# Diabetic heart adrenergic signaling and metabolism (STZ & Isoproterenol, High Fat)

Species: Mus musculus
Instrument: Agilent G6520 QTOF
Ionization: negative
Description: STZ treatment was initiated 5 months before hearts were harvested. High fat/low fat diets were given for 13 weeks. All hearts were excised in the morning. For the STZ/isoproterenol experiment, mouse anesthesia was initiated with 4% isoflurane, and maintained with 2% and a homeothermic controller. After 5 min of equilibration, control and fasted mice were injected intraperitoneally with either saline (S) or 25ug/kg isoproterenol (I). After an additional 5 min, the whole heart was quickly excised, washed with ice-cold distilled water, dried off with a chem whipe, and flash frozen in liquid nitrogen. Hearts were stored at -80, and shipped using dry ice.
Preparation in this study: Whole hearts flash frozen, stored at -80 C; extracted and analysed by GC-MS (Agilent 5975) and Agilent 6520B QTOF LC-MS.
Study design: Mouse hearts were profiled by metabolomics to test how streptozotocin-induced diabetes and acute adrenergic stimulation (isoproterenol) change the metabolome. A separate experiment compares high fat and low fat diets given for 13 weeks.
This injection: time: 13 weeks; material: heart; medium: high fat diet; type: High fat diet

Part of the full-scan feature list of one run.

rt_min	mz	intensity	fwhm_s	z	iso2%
1.55	774.511	6.9e3	27	1	17
1.58	766.506	2.1e4	26	1	14
1.60	626.500	1.6e4	26	1	48
1.81	575.302	1.2e4	20	-	-
1.85	577.316	2.3e4	20	-	-
1.86	600.486	9.6e3	16	1	50
1.88	480.287	9.4e3	20	-	-
1.90	554.308	4.2e4	20	1	-
1.90	556.297	4.1e4	19	1	27
1.90	626.319	3.3e4	20	1	-
1.90	582.335	2.0e4	17	1	50
1.90	435.231	1.2e4	18	1	-
1.90	552.289	1.0e4	22	-	-
1.90	457.215	9.7e3	20	1	-
1.90	504.286	8.2e3	20	-	-
1.90	416.289	7.5e3	20	-	-
1.91	578.312	4.4e4	21	1	87
1.91	602.301	3.4e4	20	1	84
1.91	628.307	2.7e4	19	1	26
1.91	530.279	2.1e4	23	1	37
1.91	409.216	1.7e4	18	1	-
1.91	433.216	1.5e4	18	1	-
1.91	481.215	1.1e4	19	1	-
1.93	459.233	5.8e3	18	-	-
1.95	995.973	2.6e4	18	-	-
1.95	437.244	8.8e3	17	1	29
1.95	598.289	7.2e3	18	-	-
1.96	277.107	2.2e4	20	1	11
1.98	327.216	1.4e4	17	1	-
1.98	541.342	9.9e3	16	-	-
1.98	417.296	5.9e3	18	-	-
2.00	415.286	3.0e4	20	-	-
2.00	283.248	2.8e4	17	1	-
2.00	309.207	1.7e4	16	1	-
2.00	389.263	1.3e4	17	-	-
2.00	528.285	6.6e3	21	-	-
2.00	996.976	6.2e3	18	-	-
2.00	461.262	5.7e3	18	1	-
2.00	307.247	5.6e3	16	-	-
2.01	590.526	2.7e4	16	1	11
2.01	413.271	1.7e4	18	1	-
2.01	309.258	9.5e3	18	-	-
2.01	239.224	7.2e3	15	1	-
2.01	305.232	6.2e3	16	1	-
2.03	281.233	1.6e5	17	1	-
2.03	337.308	5.3e3	14	-	-
2.04	59.009	2.0e4	19	-	-
2.04	280.221	1.9e4	17	-	-
2.04	445.168	8.1e3	19	1	-
2.04	227.188	7.5e3	13	-	-
2.06	331.247	8.9e3	14	1	-
2.06	618.556	6.6e3	16	-	-
2.08	121.032	2.3e4	15	-	-
2.08	336.310	1.5e4	13	-	-
2.08	303.217	1.3e4	15	1	-
2.08	253.203	8.1e3	12	1	-
2.09	255.219	1.1e5	15	1	2
2.09	279.218	9.5e4	17	-	-
2.09	329.234	1.4e4	12	1	-
2.09	461.340	9.8e3	9	1	-
2.09	646.587	9.0e3	11	1	-
2.09	405.138	8.6e3	13	1	-
2.11	223.016	1.3e4	10	-	-
2.11	650.546	1.3e4	12	-	-
2.11	285.208	9.7e3	12	1	-
2.11	239.046	9.6e3	8	1	-
2.11	165.030	8.2e3	9	1	-
2.11	297.032	7.1e3	8	1	25
2.11	725.505	6.7e3	5	1	-
2.11	706.604	6.5e3	7	-	-
2.11	641.544	6.1e3	11	-	-
2.11	401.306	6.0e3	9	-	-
2.13	537.354	6.4e3	6	-	-
2.13	551.306	5.4e3	26	-	-
2.14	790.508	7.6e4	9	1	22
2.16	626.502	1.2e5	7	-	-
2.16	822.548	3.4e4	10	1	48
2.16	391.242	2.2e4	9	1	-
2.16	872.560	1.7e4	7	1	-
2.16	393.251	1.4e4	8	-	-
2.16	258.060	8.6e3	10	-	-
2.16	600.488	7.5e3	6	-	-
2.16	365.229	7.1e3	8	1	44
2.16	793.545	6.9e3	7	-	-
2.16	796.534	6.7e3	9	1	45
2.18	703.478	4.0e4	7	1	47
2.18	677.478	4.0e4	4	-	-
2.18	678.495	1.9e4	4	-	-
2.18	513.312	1.2e4	7	1	39
2.18	651.465	7.6e3	4	-	-
2.18	602.493	6.3e3	7	-	-
2.18	671.562	5.1e3	16	-	-
2.19	577.318	2.5e4	15	-	-
2.19	631.465	1.3e4	11	1	10
2.19	680.509	1.1e4	10	-	-
2.21	629.458	6.1e4	8	-	-
2.23	670.560	1.0e4	15	-	-
2.24	731.505	5.4e3	12	1	-
2.26	279.027	9.6e3	14	1	-
2.28	653.465	3.6e5	10	1	47
